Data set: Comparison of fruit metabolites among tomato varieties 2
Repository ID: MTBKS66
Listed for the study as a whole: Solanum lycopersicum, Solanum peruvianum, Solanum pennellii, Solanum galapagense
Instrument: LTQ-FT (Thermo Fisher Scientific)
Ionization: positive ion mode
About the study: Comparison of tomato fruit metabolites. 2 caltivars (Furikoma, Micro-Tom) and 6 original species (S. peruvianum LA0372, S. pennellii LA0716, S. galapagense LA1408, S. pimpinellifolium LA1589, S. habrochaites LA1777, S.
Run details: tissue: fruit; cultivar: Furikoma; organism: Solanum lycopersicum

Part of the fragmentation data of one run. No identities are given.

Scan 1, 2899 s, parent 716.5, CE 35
# over 70%
575.4

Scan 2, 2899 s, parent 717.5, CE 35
# over 70%
576.3

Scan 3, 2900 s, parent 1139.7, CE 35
# over 70%
1081.5
# 30 to 70%
1121.5
# up to 10%
1010.6 1053.6 1082.6 1111.6

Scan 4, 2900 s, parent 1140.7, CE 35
# over 70%
1081.5 1082.6
# 30 to 70%
1122.6
# 10 to 30%
1121.6
# up to 10%
1010.5 1011.5 1053.7 1054.5 1083.7 1112.6

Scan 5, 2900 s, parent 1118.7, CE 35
# over 70%
1091.5 1100.7
# 30 to 70%
654.4 768.3 830.4 901.5 981.2
# 10 to 30%
429.2 455.2 496.4 524.6 682.2 909.2 956.2

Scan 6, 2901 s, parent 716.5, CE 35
# over 70%
575.5

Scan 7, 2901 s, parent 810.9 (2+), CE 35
# over 70%
736.5
# 10 to 30%
679.8 680.5 722.7 788.1 1164.6
# up to 10%
665.8 666.5 728.1 737.4 793.1 793.9 994.4 1065.5 1066.5 1165.6 1221.6 1222.6

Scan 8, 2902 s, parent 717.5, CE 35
# over 70%
576.3

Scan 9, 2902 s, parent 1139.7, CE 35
# over 70%
1081.6
# 30 to 70%
1121.6
# up to 10%
1010.6 1053.5 1082.6 1111.5

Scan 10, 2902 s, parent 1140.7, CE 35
# over 70%
1082.6
# 30 to 70%
1081.8 1122.6
# 10 to 30%
1121.8
# up to 10%
1011.6 1054.6 1083.6 1112.7

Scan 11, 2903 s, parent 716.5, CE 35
# over 70%
575.4

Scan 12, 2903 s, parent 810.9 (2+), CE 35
# over 70%
736.6
# 30 to 70%
680.0
# 10 to 30%
666.0 787.9 1164.5 1165.5
# up to 10%
680.9 722.3 723.1 727.7 737.4 788.5 793.2 801.6 1065.4 1066.6 1221.5 1222.6

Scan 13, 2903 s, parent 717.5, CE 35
# over 70%
576.4

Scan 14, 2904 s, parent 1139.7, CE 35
# over 70%
1081.5
# 30 to 70%
1121.6
# up to 10%
1010.6 1053.6 1082.5 1111.7 1122.5

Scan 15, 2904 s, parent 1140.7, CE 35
# over 70%
1081.5 1082.6
# 30 to 70%
1121.6 1122.6
# up to 10%
1010.5 1011.6 1053.6 1054.6 1111.6 1112.6

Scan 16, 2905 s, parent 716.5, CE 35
# over 70%
575.4

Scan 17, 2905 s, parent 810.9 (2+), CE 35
# over 70%
736.5
# 30 to 70%
680.1
# 10 to 30%
666.0 722.6 737.4 788.0 1164.5
# up to 10%
308.2 456.2 681.0 728.2 793.1 801.9 994.5 1065.4 1165.5 1221.5 1222.6

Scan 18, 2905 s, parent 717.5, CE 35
# over 70%
576.6
# 30 to 70%
576.0

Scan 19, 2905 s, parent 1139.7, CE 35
# over 70%
1081.6
# 30 to 70%
1121.6
# up to 10%
1010.6 1053.6 1082.7 1111.7

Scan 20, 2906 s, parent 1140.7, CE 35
# over 70%
1082.6
# 30 to 70%
1081.8 1122.6
# up to 10%
1011.6 1054.4 1112.4 1121.8

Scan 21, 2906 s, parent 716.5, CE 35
# over 70%
575.5

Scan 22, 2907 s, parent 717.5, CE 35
# over 70%
576.3

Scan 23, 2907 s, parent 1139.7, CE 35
# over 70%
1081.6
# 30 to 70%
1121.6
# up to 10%
1010.5 1053.6 1082.7 1111.6

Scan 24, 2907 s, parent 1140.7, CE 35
# over 70%
1082.6
# 30 to 70%
1081.6 1122.6
# 10 to 30%
1121.6
# up to 10%
1010.6 1011.6 1054.6 1112.6

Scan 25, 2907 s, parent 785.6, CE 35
# over 70%
644.6
# 30 to 70%
553.6
# 10 to 30%
388.4 502.2 504.7 643.8 739.3 763.5 767.6
# up to 10%
347.4 350.4 387.3 463.3 503.5 554.4 576.3 657.3 753.0

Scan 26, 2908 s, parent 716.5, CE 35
# over 70%
575.4

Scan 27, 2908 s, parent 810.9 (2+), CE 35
# over 70%
736.5
# 30 to 70%
680.0
# 10 to 30%
722.6 737.4 788.1 1164.5
# up to 10%
665.9 666.6 680.9 727.6 793.2 794.1 994.3 1065.4 1066.4 1165.5 1221.5 1222.7

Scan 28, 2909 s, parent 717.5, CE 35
# over 70%
576.6
# 30 to 70%
575.9

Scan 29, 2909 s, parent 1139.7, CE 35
# over 70%
1081.6
# 30 to 70%
1121.6
# up to 10%
1010.5 1053.6 1082.6 1111.6

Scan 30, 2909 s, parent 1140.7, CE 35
# over 70%
1082.5
# 30 to 70%
1081.6 1122.6
# 10 to 30%
1121.6
# up to 10%
1010.5 1011.5 1054.6 1112.7

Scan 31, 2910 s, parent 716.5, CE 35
# over 70%
575.4

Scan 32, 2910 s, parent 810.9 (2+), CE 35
# over 70%
736.3 737.0
# 30 to 70%
679.8 680.4 788.0 1164.5
# 10 to 30%
665.8 666.4 722.4 723.1 793.2 1065.4 1165.6 1221.5 1222.5
# up to 10%
727.6 994.3 1066.5

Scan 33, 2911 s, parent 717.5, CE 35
# over 70%
576.5
# 30 to 70%
575.6

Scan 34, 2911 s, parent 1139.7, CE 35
# over 70%
1081.6
# 30 to 70%
1121.6
# up to 10%
1010.5 1053.5 1082.5 1111.5

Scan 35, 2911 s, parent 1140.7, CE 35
# over 70%
1081.6 1082.6
# 30 to 70%
1121.6 1122.6
# up to 10%
1010.6 1011.5 1053.5 1054.6 1111.5 1112.6

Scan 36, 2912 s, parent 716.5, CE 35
# over 70%
575.4

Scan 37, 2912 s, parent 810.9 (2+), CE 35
# over 70%
736.5
# 10 to 30%
666.1 679.8 680.5 722.5 788.1 1164.5
# up to 10%
728.1 737.5 793.1 794.1 801.6 994.4 1065.4 1165.5 1166.5 1221.5 1222.5

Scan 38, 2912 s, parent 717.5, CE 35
# over 70%
576.4
# 10 to 30%
575.6

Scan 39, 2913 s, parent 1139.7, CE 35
# over 70%
1081.6
# 30 to 70%
1121.6
# up to 10%
1010.5 1053.5 1082.6 1111.5

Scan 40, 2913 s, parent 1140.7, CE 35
# over 70%
1081.7 1082.6
# 30 to 70%
1122.6
# 10 to 30%
1121.6
# up to 10%
1010.4 1011.5 1054.6 1083.5 1112.6

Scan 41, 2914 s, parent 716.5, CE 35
# over 70%
575.4

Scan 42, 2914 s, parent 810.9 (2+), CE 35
# over 70%
736.5
# 30 to 70%
680.1
# 10 to 30%
722.7 788.1 1164.4
# up to 10%
665.8 666.5 680.9 727.6 737.4 793.2 794.0 801.7 994.3 1065.5 1165.5 1221.4 1222.6

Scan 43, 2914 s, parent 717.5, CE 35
# over 70%
576.5
# 10 to 30%
575.7

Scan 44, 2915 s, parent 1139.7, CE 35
# over 70%
1081.5
# 30 to 70%
1121.6
# up to 10%
1010.6 1053.6 1082.6 1111.7

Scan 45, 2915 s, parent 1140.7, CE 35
# over 70%
1082.6
# 30 to 70%
1081.7 1122.6
# 10 to 30%
1121.8
# up to 10%
1011.6 1054.6 1083.7 1112.6

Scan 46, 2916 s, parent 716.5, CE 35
# over 70%
575.4

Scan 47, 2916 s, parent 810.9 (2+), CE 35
# over 70%
736.5
# 30 to 70%
680.1
# 10 to 30%
722.6 737.4 788.5 1164.5 1165.5
# up to 10%
665.8 666.7 681.0 727.4 787.8 793.0 994.4 1065.4 1066.5 1221.5 1222.5

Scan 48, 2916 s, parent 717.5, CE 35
# over 70%
576.3

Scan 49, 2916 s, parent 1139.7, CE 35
# over 70%
1081.5
# 30 to 70%
1121.5
# up to 10%
1010.4 1053.6 1082.6 1111.6

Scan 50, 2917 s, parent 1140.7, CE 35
# over 70%
1082.6
# 30 to 70%
1081.5 1122.6
# 10 to 30%
1121.6
# up to 10%
1010.5 1011.5 1054.5 1083.4 1112.5

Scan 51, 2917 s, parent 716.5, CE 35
# over 70%
575.4

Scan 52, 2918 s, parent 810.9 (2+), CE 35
# over 70%
736.5
# 30 to 70%
680.1
# 10 to 30%
722.6 788.5 1164.5
# up to 10%
666.0 681.0 727.5 737.4 787.8 793.2 994.4 1065.4 1066.5 1165.5 1166.6 1221.7 1222.6

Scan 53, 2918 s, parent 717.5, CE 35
# over 70%
576.4
# 10 to 30%
575.6

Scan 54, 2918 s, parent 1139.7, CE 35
# over 70%
1081.6
# 30 to 70%
1121.6
# up to 10%
1010.5 1053.6 1082.5 1111.5

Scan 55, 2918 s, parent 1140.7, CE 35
# over 70%
1082.6
# 30 to 70%
1081.5 1122.6
# 10 to 30%
1121.6
# up to 10%
1010.4 1011.6 1053.5 1054.6 1112.7

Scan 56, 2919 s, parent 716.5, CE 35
# over 70%
575.5

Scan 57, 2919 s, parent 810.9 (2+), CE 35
# over 70%
736.5
# 30 to 70%
680.0
# 10 to 30%
666.1 722.5 737.4 1164.5
# up to 10%
308.2 681.0 727.7 787.8 788.4 793.4 801.7 1065.5 1066.5 1165.5 1221.4 1222.4

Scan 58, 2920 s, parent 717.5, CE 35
# over 70%
576.5
# 10 to 30%
575.7

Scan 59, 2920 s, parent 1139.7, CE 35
# over 70%
1081.5
# 30 to 70%
1121.6
# up to 10%
1010.5 1053.5 1082.6 1111.6

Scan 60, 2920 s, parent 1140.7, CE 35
# over 70%
1082.5
# 30 to 70%
1081.5 1122.6
# 10 to 30%
1121.6
# up to 10%
1011.7 1054.6 1083.4 1112.6

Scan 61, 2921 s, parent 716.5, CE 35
# over 70%
575.4

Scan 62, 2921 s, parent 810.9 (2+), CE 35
# over 70%
680.0 736.4
# 30 to 70%
737.0
# 10 to 30%
666.1 722.7 787.8 788.6 793.2 1065.5 1164.5 1165.5 1221.5
# up to 10%
680.9 727.7 994.3 1066.5 1166.6 1222.6

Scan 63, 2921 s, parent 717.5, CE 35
# over 70%
576.4
# 10 to 30%
575.6

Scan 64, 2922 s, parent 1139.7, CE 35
# over 70%
1081.5
# 30 to 70%
1121.6
# up to 10%
1010.5 1053.5 1082.6 1111.5

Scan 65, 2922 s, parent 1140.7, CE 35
# over 70%
1082.6
# 30 to 70%
1081.6 1122.6
# 10 to 30%
1121.7
# up to 10%
1010.7 1011.6 1054.7 1083.6 1112.6

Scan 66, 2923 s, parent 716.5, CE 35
# over 70%
575.4

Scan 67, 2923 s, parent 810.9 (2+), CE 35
# over 70%
736.5
# 30 to 70%
679.8 680.5
# 10 to 30%
666.1 722.6 737.4 787.9 788.5 1164.5
# up to 10%
727.7 793.5 994.4 1065.5 1066.5 1165.5 1166.5 1221.5 1222.5

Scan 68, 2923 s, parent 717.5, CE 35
# over 70%
576.4

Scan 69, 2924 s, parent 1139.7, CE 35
# over 70%
1081.6
# 30 to 70%
1121.6
# up to 10%
1010.5 1053.7 1082.6 1111.6

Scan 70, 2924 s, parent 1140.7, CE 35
# over 70%
1082.6
# 30 to 70%
1081.6 1122.6
# 10 to 30%
1121.6
# up to 10%
1010.6 1011.6 1054.5 1112.6

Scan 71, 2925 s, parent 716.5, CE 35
# over 70%
575.4

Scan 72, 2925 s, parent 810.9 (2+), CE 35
# over 70%
736.3 737.0
# 30 to 70%
679.8 680.5 788.2
# 10 to 30%
666.0 722.4 723.1 793.3 994.5 1065.5 1164.5 1165.5 1221.5
# up to 10%
727.6 801.8 1066.6 1222.6

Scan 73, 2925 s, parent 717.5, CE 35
# over 70%
576.5
# 10 to 30%
575.7

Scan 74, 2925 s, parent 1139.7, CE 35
# over 70%
1081.5
# 30 to 70%
1121.6
# up to 10%
1010.5 1053.7 1082.6 1111.5
